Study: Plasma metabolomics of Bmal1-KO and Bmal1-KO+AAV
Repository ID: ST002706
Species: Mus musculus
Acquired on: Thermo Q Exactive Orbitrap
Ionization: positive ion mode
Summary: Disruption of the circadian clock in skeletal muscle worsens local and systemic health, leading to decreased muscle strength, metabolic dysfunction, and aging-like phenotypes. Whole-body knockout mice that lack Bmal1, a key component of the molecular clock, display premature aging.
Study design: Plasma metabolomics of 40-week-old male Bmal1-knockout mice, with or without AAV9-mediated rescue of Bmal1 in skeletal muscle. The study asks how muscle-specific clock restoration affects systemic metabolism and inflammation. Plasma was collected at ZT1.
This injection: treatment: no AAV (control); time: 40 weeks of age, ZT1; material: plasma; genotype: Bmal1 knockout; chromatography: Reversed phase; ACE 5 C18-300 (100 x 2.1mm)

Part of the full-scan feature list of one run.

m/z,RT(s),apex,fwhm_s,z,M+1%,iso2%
566.579,44,2.8e5,1,-,-,-
350.720,44,2.6e5,1,-,-,-
612.505,44,2.6e5,1,-,-,-
494.591,44,2.5e5,1,-,-,-
476.620,44,2.4e5,1,-,-,-
468.634,44,2.3e5,1,-,-,-
518.605,44,2.3e5,1,-,-,-
562.584,44,2.1e5,1,-,-,-
636.517,44,2.1e5,1,-,-,-
552.548,44,2.1e5,1,-,-,-
670.462,44,2.0e5,1,-,-,-
600.525,44,2.0e5,1,-,-,-
376.730,44,2.0e5,1,-,-,-
502.629,44,1.9e5,1,-,-,-
642.509,44,1.9e5,1,-,-,-
366.694,44,1.8e5,1,-,-,-
76.040,44,1.8e5,2,-,-,-
498.585,44,1.8e5,1,-,-,-
484.608,44,1.7e5,1,-,-,-
452.660,44,1.6e5,1,-,-,-
128.032,44,1.6e5,1,-,-,-
440.627,44,1.6e5,1,-,-,-
394.702,44,1.6e5,1,-,-,-
410.676,44,1.6e5,1,-,-,-
434.635,44,1.5e5,1,-,-,-
426.650,44,1.2e5,1,-,-,-
169.094,45,6.7e5,1,-,-,-
392.705,45,5.3e5,1,-,-,-
129.102,45,4.5e5,1,-,-,-
301.877,45,4.2e5,2,-,-,-
117.138,45,4.0e5,1,-,-,-
594.534,45,3.1e5,1,-,-,-
157.073,45,3.0e5,1,-,-,-
317.849,45,2.8e5,2,-,-,-
259.892,45,2.6e5,2,-,-,-
526.593,45,2.3e5,1,-,-,-
103.123,45,2.2e5,1,-,-,-
133.060,45,2.1e5,2,-,-,-
150.013,45,1.9e5,2,-,-,-
165.987,45,1.7e5,2,-,-,-
419.790,45,1.6e5,1,-,-,-
86.097,45,1.5e5,1,-,-,-
345.857,45,1.4e5,2,-,-,-
417.793,45,1.2e5,1,-,-,-
363.828,45,1.0e5,1,-,-,-
145.133,45,8.6e5,1,-,-,-
200.858,45,8.6e5,1,-,-,-
510.816,45,5.1e5,1,-,-,-
243.918,45,5.1e5,2,-,-,-
512.813,45,3.5e5,1,-,-,-
159.113,45,3.3e5,1,-,-,-
158.874,45,3.2e5,2,-,-,-
133.097,45,3.1e5,1,-,-,-
361.831,45,3.0e5,1,-,-,-
494.841,45,3.0e5,1,-,-,-
287.898,45,2.4e5,1,-,-,-
496.838,45,2.3e5,1,-,-,-
338.936,45,2.1e5,1,-,-,-
343.861,45,2.1e5,1,-,-,-
377.805,45,1.8e5,1,-,-,-
145.122,45,1.8e5,2,-,-,-
526.789,45,1.6e5,1,-,-,-
375.808,45,1.6e5,1,-,-,-
261.889,45,1.4e5,1,-,-,-
70.065,45,1.4e5,1,-,-,-
493.721,45,1.2e5,1,-,-,-
479.745,45,1.2e5,1,-,-,-
378.924,45,8.7e5,1,-,-,-
392.901,45,6.6e5,1,-,-,-
394.899,45,5.7e5,1,-,-,-
134.018,45,3.4e5,1,-,-,-
180.003,45,2.9e5,1,-,-,-
380.921,45,2.8e5,1,-,-,-
359.834,45,2.8e5,1,-,-,-
245.914,45,2.8e5,1,-,-,-
508.818,45,2.7e5,1,-,-,-
322.962,45,2.6e5,1,-,-,-
187.956,45,2.3e5,2,-,-,-
492.844,45,2.3e5,1,-,-,-
396.894,45,2.1e5,1,-,-,-
319.847,45,1.8e5,1,-,-,-
189.935,45,1.4e5,1,-,-,-
112.037,45,1.4e5,1,-,-,-
376.927,45,9.3e5,1,-,-,-
336.940,45,8.5e5,1,-,-,-
278.981,45,7.6e5,1,-,-,-
285.903,45,4.3e5,2,-,-,-
164.029,45,3.8e5,1,-,-,-
303.872,45,3.8e5,1,-,-,-
499.033,45,2.6e5,1,-,-,-
233.026,45,2.1e5,1,-,-,-
229.940,45,2.0e5,1,-,-,-
89.060,45,1.9e5,2,-,-,-
222.988,45,1.9e5,1,-,-,-
104.992,45,1.3e5,1,-,-,-
165.012,45,1.0e5,1,-,-,-
350.048,45,9.0e5,1,-,-,-
163.978,45,7.0e5,2,-,-,-
107.049,45,5.5e5,3,-,-,-
227.943,45,5.0e5,2,-,-,-
